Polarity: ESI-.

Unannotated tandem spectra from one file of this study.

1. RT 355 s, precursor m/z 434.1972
strong (>30%): 434.197

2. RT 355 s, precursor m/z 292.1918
strong (>30%): 292.192

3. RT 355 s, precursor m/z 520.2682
strong (>30%): 520.268

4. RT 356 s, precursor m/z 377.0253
strong (>30%): 377.025

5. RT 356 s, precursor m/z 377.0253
strong (>30%): 126.905
medium (5-30%): 333.036 377.026
weak (<5%): 93.034 202.079

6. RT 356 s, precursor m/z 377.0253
strong (>30%): 126.905 333.036 377.025
medium (5-30%): 202.079
weak (<5%): 177.128

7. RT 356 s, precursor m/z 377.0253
strong (>30%): 126.905 333.036 377.026

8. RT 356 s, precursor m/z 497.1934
strong (>30%): 497.193

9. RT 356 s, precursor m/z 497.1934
strong (>30%): 61.988
medium (5-30%): 434.197

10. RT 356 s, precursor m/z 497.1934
strong (>30%): 61.988

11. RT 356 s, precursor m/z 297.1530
strong (>30%): 297.153

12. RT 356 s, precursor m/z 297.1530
strong (>30%): 297.153
weak (<5%): 183.012 202.079

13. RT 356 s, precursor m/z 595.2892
strong (>30%): 595.289

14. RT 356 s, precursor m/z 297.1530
strong (>30%): 297.153

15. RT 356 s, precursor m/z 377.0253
strong (>30%): 126.905 333.036 377.025
weak (<5%): 177.128 202.079

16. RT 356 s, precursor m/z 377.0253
strong (>30%): 126.905 333.036 377.026

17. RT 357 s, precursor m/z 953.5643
strong (>30%): 953.564

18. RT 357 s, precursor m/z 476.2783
strong (>30%): 476.278

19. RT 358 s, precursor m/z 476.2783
strong (>30%): 279.233
medium (5-30%): 476.278

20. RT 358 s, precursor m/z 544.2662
strong (>30%): 544.266

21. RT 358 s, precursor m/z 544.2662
strong (>30%): 279.233 476.278 544.273

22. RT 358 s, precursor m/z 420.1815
strong (>30%): 420.181

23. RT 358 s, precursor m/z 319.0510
strong (>30%): 319.051

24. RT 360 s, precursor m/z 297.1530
strong (>30%): 297.153

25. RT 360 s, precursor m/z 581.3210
strong (>30%): 564.331 565.334
medium (5-30%): 566.337 581.321

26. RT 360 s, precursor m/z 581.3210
strong (>30%): 61.988 581.321
weak (<5%): 202.079 279.233 504.309

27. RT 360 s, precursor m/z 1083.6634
strong (>30%): 1083.663

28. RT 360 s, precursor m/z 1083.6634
strong (>30%): 279.233 504.310 564.331
medium (5-30%): 505.318 565.334 1083.665
weak (<5%): 202.079 242.080 280.237 1023.643

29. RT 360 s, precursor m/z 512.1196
strong (>30%): 509.124 510.127 512.120

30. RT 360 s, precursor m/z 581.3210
strong (>30%): 61.988 581.321
weak (<5%): 202.079 279.233 504.310

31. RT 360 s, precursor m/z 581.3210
strong (>30%): 61.988
weak (<5%): 202.079 279.233 504.309

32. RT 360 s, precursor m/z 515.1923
strong (>30%): 515.192

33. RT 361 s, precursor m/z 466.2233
strong (>30%): 466.223

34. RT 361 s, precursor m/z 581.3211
strong (>30%): 61.988 581.321
weak (<5%): 202.079 279.233 504.309

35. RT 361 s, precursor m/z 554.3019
strong (>30%): 554.302

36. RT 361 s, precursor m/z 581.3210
strong (>30%): 61.988
weak (<5%): 202.079 279.232 504.309

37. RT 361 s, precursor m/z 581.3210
strong (>30%): 61.988 581.321
weak (<5%): 202.079 279.233 504.309

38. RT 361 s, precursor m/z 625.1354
strong (>30%): 625.135

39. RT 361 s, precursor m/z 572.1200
strong (>30%): 254.058
medium (5-30%): 202.079 509.124
weak (<5%): 61.988 255.062

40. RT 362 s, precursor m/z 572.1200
strong (>30%): 509.124 510.127 572.120
medium (5-30%): 511.130 512.119 513.119 514.122
weak (<5%): 515.126

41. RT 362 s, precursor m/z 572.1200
strong (>30%): 254.059 509.125
medium (5-30%): 202.079 510.127
weak (<5%): 61.988 255.062

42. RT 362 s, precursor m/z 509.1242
strong (>30%): 254.058 509.124
weak (<5%): 202.079 255.062

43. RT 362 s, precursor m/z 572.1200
strong (>30%): 254.058 509.124
medium (5-30%): 202.079 510.127
weak (<5%): 255.062

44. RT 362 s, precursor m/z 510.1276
strong (>30%): 254.058 255.062 510.127
medium (5-30%): 202.079

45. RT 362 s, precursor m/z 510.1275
strong (>30%): 254.058 255.062
medium (5-30%): 202.079 510.128
weak (<5%): 96.960 226.063

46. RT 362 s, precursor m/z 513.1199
strong (>30%): 509.124 510.128 513.119
medium (5-30%): 511.130

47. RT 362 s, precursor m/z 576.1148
strong (>30%): 572.120 573.123 576.115
medium (5-30%): 574.126

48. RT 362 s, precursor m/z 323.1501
strong (>30%): 323.150

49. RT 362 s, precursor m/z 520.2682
strong (>30%): 520.268

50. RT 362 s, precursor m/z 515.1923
strong (>30%): 515.192
weak (<5%): 57.244 202.079

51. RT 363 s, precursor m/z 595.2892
strong (>30%): 595.289

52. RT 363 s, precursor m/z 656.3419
strong (>30%): 656.342

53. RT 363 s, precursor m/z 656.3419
strong (>30%): 279.233 476.278
medium (5-30%): 202.079 477.281

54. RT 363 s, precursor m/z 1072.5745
strong (>30%): 1072.574

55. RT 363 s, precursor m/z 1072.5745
strong (>30%): 595.289
medium (5-30%): 152.996 241.012 279.233 596.294
weak (<5%): 202.079 315.049

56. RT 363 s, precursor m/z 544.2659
strong (>30%): 544.266

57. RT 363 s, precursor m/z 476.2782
strong (>30%): 476.278

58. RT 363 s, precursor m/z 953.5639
strong (>30%): 953.564

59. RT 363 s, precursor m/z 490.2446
strong (>30%): 61.988 427.249
medium (5-30%): 202.079 279.233

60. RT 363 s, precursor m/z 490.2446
strong (>30%): 61.988 427.248
medium (5-30%): 202.079
